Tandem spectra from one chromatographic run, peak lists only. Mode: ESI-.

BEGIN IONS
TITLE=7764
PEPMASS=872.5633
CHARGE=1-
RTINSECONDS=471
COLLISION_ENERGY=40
60.9244 105
62.9901 109
213.7520 999
232.2003 112
232.7378 104
269.2145 124
300.9712 189
301.0108 244
367.7783 102
559.3511 129
END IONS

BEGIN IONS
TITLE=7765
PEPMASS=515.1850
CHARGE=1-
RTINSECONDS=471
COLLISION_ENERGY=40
112.9857 40
118.9663 28
146.9603 426
160.9770 21
174.9304 30
174.9554 999
242.9434 461
300.9888 79
310.9310 157
379.1862 29
END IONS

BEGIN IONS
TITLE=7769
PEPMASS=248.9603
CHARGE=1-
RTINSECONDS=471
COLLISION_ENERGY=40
112.9845 999
180.9722 37
215.1242 45
END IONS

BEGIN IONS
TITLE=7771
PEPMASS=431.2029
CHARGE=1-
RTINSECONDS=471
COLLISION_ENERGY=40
112.9846 999
158.9778 162
195.1382 113
215.1394 122
215.1662 152
226.9667 137
277.2184 182
295.2279 736
317.2099 155
363.2152 964
END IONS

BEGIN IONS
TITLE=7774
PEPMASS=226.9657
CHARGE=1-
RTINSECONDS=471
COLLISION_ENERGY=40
70.9981 61
86.9935 72
102.9877 120
114.9876 148
130.9827 779
142.9935 82
158.9778 999
163.0000 93
178.9943 100
206.9874 101
END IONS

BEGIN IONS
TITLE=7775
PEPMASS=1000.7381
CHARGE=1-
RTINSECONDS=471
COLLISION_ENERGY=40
78.9585 144
90.8994 83
213.7584 228
279.2337 999
300.9685 166
301.0094 233
537.4568 88
539.5811 100
633.8702 102
1000.7428 595
END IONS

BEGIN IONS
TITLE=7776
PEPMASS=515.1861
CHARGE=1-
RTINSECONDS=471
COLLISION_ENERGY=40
112.9846 56
118.9664 41
146.9604 420
174.9303 30
174.9555 999
242.9436 486
300.9813 56
310.9311 159
378.9190 20
379.1865 58
END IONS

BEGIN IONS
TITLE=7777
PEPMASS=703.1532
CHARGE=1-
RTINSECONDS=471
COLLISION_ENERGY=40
177.8918 267
300.9657 391
301.0067 999
311.8733 258
363.9253 283
END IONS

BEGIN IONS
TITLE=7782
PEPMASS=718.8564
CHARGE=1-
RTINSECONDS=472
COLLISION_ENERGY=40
72.9596 79
214.9162 999
214.9420 128
301.0026 277
END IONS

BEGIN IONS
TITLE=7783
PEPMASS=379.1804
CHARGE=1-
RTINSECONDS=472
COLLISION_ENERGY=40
118.9653 66
146.9603 488
160.9758 27
174.9554 999
213.7594 68
242.9435 235
293.2122 66
315.1939 81
340.0852 32
379.1793 262
END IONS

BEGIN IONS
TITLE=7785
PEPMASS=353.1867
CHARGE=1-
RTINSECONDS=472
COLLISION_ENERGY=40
96.9597 142
120.9621 122
148.9569 370
213.8695 572
216.9438 249
285.2108 85
295.2274 209
300.9805 143
332.9996 86
353.1893 999
END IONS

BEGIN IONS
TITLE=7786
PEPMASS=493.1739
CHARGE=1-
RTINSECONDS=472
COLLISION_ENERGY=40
112.9855 125
146.9620 252
160.9776 84
174.9554 469
288.9399 146
300.9845 699
340.0881 174
379.1802 999
400.0273 97
467.8528 87
END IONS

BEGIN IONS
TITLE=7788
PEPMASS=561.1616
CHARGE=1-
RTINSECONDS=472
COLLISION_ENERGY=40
112.9859 81
146.9626 191
174.9553 406
214.0368 999
288.9405 108
300.9862 284
301.9521 77
379.1805 566
447.0536 64
447.1750 161
END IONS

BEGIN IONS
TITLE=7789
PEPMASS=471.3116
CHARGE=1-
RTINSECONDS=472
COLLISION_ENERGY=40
109.0660 179
213.9684 217
214.0055 810
214.0437 642
214.0771 186
267.1508 296
301.0080 229
370.9994 182
427.3289 464
471.3151 999
END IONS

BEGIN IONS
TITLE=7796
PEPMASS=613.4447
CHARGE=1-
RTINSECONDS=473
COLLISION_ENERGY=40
50.0514 83
88.9033 102
117.9359 97
216.1462 999
277.2205 133
295.2281 667
301.0020 157
314.6790 103
317.2148 318
END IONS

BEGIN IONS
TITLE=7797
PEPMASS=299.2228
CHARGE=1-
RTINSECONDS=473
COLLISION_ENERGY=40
150.9885 95
185.0058 144
231.1755 121
237.2235 73
238.9951 74
259.0005 94
278.9825 148
281.2122 542
282.9952 197
299.2241 999
END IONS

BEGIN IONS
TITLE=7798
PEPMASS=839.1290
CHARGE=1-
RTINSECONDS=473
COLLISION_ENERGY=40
58.9962 435
61.0246 439
88.0511 423
188.0178 471
300.9679 944
301.0069 999
466.9192 538
716.1834 494
738.0638 598
END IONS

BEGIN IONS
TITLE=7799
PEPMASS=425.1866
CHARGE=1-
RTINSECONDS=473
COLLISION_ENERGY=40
91.0230 65
112.9852 68
174.9568 129
221.0419 59
232.8299 62
288.9397 106
300.9834 342
340.0879 82
364.9952 73
379.1813 999
END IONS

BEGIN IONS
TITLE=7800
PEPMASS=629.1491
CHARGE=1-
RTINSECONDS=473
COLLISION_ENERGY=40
113.0464 481
169.1856 541
174.9574 589
300.9821 999
301.0363 704
END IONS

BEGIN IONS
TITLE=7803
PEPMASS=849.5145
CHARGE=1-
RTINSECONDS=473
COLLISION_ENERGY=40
68.0959 277
78.9586 999
174.9531 291
241.0144 364
271.2317 433
279.2361 509
300.9769 894
513.7361 320
528.4279 369
END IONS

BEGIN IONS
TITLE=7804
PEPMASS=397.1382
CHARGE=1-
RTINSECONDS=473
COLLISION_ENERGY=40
96.9595 49
146.9247 36
167.0868 193
192.9298 53
205.1599 31
267.1491 62
300.9900 220
356.9860 32
376.9996 32
397.1390 999
END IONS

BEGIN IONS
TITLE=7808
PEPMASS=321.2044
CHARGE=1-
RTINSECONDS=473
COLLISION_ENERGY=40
174.9565 38
252.9922 47
253.2169 160
261.0011 31
273.1877 58
280.9857 31
300.9713 47
301.0138 76
305.1782 25
321.2050 999
END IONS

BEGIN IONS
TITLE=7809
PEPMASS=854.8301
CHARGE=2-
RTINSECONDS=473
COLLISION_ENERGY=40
205.3807 152
215.0865 917
215.1129 999
300.9665 150
300.9988 442
END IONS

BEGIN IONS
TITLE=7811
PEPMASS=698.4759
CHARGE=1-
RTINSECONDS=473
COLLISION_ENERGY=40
79.0821 597
206.8295 581
279.2352 560
300.9547 599
301.0070 999
344.9973 516
698.4791 621
END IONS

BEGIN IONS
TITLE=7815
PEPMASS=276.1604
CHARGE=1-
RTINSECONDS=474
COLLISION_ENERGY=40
59.0528 10
167.9871 11
215.8349 23
215.8601 85
220.1489 11
229.1615 20
231.1408 10
233.1550 112
246.1655 20
276.1605 999
END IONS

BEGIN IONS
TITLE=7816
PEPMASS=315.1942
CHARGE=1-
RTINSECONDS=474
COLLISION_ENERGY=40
110.9746 259
178.9471 82
178.9642 52
215.8435 87
216.8719 62
216.8931 67
247.1728 70
247.2056 84
294.9836 50
315.1944 999
END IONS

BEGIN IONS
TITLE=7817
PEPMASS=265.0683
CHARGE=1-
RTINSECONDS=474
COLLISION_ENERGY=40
96.9590 999
END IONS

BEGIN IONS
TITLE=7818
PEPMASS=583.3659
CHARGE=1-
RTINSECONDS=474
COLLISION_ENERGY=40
96.9590 233
112.9859 30
146.9604 454
174.9555 999
242.9435 513
265.1482 496
300.9831 41
310.9312 250
378.9171 80
379.1870 43
END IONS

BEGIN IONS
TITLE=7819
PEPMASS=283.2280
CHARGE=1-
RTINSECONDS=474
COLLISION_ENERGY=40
194.9895 35
214.9956 45
216.9897 62
223.0016 51
242.9878 48
254.9890 36
262.9959 73
266.9672 35
268.0418 42
283.2283 999
END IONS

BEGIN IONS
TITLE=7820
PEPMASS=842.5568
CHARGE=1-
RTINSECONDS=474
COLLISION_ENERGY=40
180.1473 197
300.9667 525
301.0082 999
555.6406 220
709.3833 388
END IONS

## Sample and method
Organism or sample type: Triticum aestivum
Acquired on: Thermo Q Exactive HF-X Orbitrap
Preparation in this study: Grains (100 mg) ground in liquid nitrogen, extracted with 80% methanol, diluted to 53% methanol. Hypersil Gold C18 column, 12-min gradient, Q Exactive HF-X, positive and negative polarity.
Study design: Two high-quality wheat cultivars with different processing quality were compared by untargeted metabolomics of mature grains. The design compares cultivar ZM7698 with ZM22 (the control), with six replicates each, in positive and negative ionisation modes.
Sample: strain: Zhengmai 7698; material: grain; extract: 80% methanol; method: negative polarity, C18
Data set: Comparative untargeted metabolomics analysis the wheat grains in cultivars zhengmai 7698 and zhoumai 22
